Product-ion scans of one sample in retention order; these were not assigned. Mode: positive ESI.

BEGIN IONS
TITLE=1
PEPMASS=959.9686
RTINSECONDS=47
231.112 29
559.910 65
566.908 53
601.934 93
627.100 27
635.944 45
671.985 68
694.920 29
713.953 98
811.305 35
825.955 87
909.916 74
957.785 36
957.833 51
957.990 377
959.964 999
END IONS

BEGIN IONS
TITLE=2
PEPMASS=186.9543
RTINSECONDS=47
105.939 206
117.949 94
123.939 112
141.957 223
142.967 135
145.922 132
146.964 303
159.970 97
162.978 126
163.934 200
163.970 126
168.940 106
176.962 72
181.952 999
END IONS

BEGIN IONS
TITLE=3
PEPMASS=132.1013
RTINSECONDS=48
86.099 540
88.014 145
89.014 186
113.960 136
132.104 999
END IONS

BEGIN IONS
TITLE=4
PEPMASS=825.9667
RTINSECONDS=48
247.882 71
250.912 58
264.850 64
266.890 52
276.919 50
305.895 41
320.912 69
333.895 52
336.899 64
337.898 157
344.940 50
355.918 51
358.892 69
378.884 66
378.905 56
448.891 42
458.867 58
461.008 56
469.913 51
471.929 66
529.991 44
538.816 43
539.896 48
563.931 49
565.961 46
677.000 53
693.961 75
825.968 999
END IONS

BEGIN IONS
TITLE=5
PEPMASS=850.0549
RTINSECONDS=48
175.995 114
212.913 76
226.917 92
243.015 85
319.899 97
327.917 85
328.969 85
348.971 112
368.970 67
410.922 64
431.949 154
433.919 116
433.957 83
439.998 67
449.956 130
471.966 114
523.953 114
541.939 83
543.951 81
561.979 81
611.536 73
675.973 304
696.991 67
807.661 85
807.905 197
808.000 999
808.987 258
850.045 261
END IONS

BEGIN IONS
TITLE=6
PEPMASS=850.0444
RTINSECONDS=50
184.956 79
227.928 81
236.950 88
243.944 72
246.955 70
247.920 78
248.901 97
250.917 89
271.935 72
290.933 66
318.865 66
319.936 107
367.997 97
452.888 72
524.963 67
543.978 119
551.991 75
563.965 160
566.948 81
583.972 100
586.947 81
675.948 69
807.721 67
807.993 999
808.922 95
808.999 380
810.026 75
850.041 367
END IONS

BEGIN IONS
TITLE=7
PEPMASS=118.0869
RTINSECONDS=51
90.951 130
97.991 137
118.085 999
END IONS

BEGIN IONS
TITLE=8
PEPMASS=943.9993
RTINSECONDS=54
178.062 865
229.932 388
316.800 612
362.790 239
418.908 552
424.485 999
525.109 283
533.898 477
553.988 552
564.898 552
571.718 239
618.033 477
628.073 537
656.764 910
668.860 343
674.766 954
789.947 582
790.977 477
808.390 820
874.685 283
901.947 373
942.017 671
END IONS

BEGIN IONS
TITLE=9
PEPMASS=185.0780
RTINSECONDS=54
105.936 192
159.970 103
163.116 115
166.107 124
167.085 98
170.057 103
185.078 999
END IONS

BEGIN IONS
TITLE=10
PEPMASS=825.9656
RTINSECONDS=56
142.024 41
201.925 40
227.933 44
245.859 33
245.894 96
247.931 53
263.871 33
266.878 45
293.886 47
317.888 34
339.899 40
355.879 39
358.863 50
359.662 36
359.891 41
374.783 41
388.785 48
458.963 39
489.940 44
546.996 62
561.914 36
573.609 38
581.794 34
581.950 46
632.691 46
693.898 43
693.946 41
825.966 999
END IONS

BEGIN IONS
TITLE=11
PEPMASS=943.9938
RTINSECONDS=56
166.059 117
219.098 152
259.870 57
416.970 76
430.774 79
480.466 152
480.898 145
542.668 107
901.960 73
903.023 104
926.774 76
941.619 60
943.992 999
END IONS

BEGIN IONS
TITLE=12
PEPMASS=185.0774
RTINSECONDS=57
109.102 124
122.069 136
131.962 88
132.971 129
140.106 72
141.160 84
163.936 143
185.077 999
END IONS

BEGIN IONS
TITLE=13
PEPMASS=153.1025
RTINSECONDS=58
123.092 167
153.100 999
END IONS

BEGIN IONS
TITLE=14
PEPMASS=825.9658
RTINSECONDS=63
210.940 69
229.919 65
229.947 86
237.981 94
245.891 81
263.898 78
265.902 109
286.879 126
297.946 101
339.896 64
355.726 64
357.898 162
382.690 76
416.919 76
422.883 64
447.949 114
449.915 80
469.898 90
469.926 84
472.883 67
559.959 64
579.916 104
581.903 131
581.934 157
583.900 94
693.928 111
821.995 90
825.968 999
END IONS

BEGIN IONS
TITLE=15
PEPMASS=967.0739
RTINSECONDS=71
93.884 90
173.082 179
234.136 158
249.901 105
250.905 174
266.140 97
319.933 116
320.921 129
321.187 92
323.324 74
389.952 127
433.944 134
442.015 61
516.807 129
528.866 53
542.895 66
545.937 134
595.888 92
677.943 50
679.962 97
789.995 261
838.222 47
913.814 61
921.715 105
921.880 327
922.000 999
922.994 430
924.026 142
END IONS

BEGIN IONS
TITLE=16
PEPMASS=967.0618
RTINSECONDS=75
219.109 143
233.122 55
308.955 97
350.757 69
377.877 51
413.938 51
504.675 60
522.813 56
545.952 56
546.916 120
566.889 49
576.981 74
635.217 95
649.988 100
658.956 62
677.963 56
684.187 58
723.695 60
730.931 72
781.232 44
787.842 65
789.994 139
903.904 69
921.796 67
921.846 48
922.018 999
923.039 247
924.035 63
END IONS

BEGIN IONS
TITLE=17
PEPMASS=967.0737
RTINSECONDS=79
198.988 75
219.115 110
236.076 99
248.922 99
250.118 103
252.788 105
266.984 101
339.940 129
347.980 88
415.227 149
452.931 75
479.690 101
568.701 81
611.870 96
677.930 123
771.942 75
789.987 267
815.402 140
921.905 177
922.023 999
922.702 70
922.847 90
922.947 223
923.023 326
923.192 77
923.384 103
923.915 101
924.003 151
END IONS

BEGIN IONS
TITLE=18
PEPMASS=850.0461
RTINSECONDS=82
155.953 63
175.992 88
221.145 70
236.962 62
243.907 72
249.902 68
259.953 66
261.958 83
273.898 71
339.882 62
357.976 84
381.886 63
383.094 63
431.931 84
451.961 135
523.929 62
583.965 93
643.992 71
675.954 111
675.982 182
695.959 93
807.856 63
808.006 999
808.971 73
809.024 64
809.997 80
823.930 71
847.969 77
END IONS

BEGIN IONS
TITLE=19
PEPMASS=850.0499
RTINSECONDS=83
164.938 79
197.114 95
212.905 62
227.925 118
232.923 81
236.959 108
245.950 116
247.929 118
289.951 137
333.183 60
340.919 76
360.930 71
411.949 59
431.943 114
453.051 60
453.946 64
543.962 76
545.826 65
643.998 118
675.986 98
677.007 103
807.834 64
807.924 122
808.007 999
808.999 87
810.047 64
847.904 70
850.045 569
END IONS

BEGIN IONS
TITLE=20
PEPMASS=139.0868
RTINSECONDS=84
109.061 95
109.076 97
110.062 112
121.062 122
121.107 28
122.082 92
139.084 999
END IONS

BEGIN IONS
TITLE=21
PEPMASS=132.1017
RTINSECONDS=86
86.098 442
132.102 999
END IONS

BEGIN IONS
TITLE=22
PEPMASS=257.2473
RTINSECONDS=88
89.062 509
97.103 273
103.070 443
105.030 546
119.084 377
167.137 481
191.012 509
197.124 999
197.156 688
197.219 132
219.203 942
238.927 405
239.186 132
239.234 377
251.041 481
END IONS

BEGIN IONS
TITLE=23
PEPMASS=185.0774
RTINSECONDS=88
112.116 181
159.957 90
160.969 113
162.018 127
167.107 122
167.864 42
179.978 78
185.077 999
END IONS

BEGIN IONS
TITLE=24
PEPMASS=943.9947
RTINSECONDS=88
118.072 198
237.140 67
385.197 141
413.798 172
454.726 114
465.313 71
545.930 94
563.929 111
610.724 114
657.969 124
668.815 114
696.124 37
697.917 37
767.459 239
869.621 81
928.703 165
933.796 74
943.996 999
END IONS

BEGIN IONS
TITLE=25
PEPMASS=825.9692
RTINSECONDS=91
173.044 62
245.876 70
263.894 56
268.099 63
317.871 62
320.923 58
324.891 75
337.900 114
340.931 63
357.909 66
359.901 106
370.960 69
377.926 80
447.922 92
449.923 89
470.921 107
541.904 70
542.879 66
552.635 65
561.908 93
581.937 89
583.918 59
614.068 75
675.976 92
693.936 75
732.953 75
789.987 77
825.967 999
END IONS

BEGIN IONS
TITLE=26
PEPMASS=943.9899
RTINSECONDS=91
122.084 896
219.113 999
233.122 691
292.812 691
293.214 544
319.067 617
366.077 602
416.228 911
477.988 617
480.490 514
480.782 264
480.912 426
530.640 558
631.605 470
638.952 382
820.959 705
825.938 588
886.703 514
END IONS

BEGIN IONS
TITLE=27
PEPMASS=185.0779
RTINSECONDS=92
107.121 41
114.096 198
124.037 121
125.103 96
137.083 109
140.101 100
143.135 39
149.135 109
150.972 216
161.965 137
162.963 157
163.113 64
185.078 999
END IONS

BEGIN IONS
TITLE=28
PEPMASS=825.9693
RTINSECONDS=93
207.155 52
241.937 77
243.894 71
245.891 64
263.890 84
299.926 67
317.955 55
321.919 74
337.881 49
337.903 49
357.884 46
358.879 47
373.859 46
431.891 51
449.917 60
450.167 67
451.936 52
469.902 98
492.931 50
581.822 55
581.968 83
582.960 46
657.969 59
692.220 72
693.951 169
821.710 64
823.035 66
825.967 999
END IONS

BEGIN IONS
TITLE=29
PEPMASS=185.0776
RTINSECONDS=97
107.082 999
114.093 512
140.994 712
156.934 599
162.954 275
182.017 687
END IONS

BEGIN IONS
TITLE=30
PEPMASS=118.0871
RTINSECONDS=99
90.949 95
113.828 36
118.085 999
END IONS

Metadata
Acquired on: maXis
Run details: run type: blank
Project: Staphylococcus healthy skin isolates
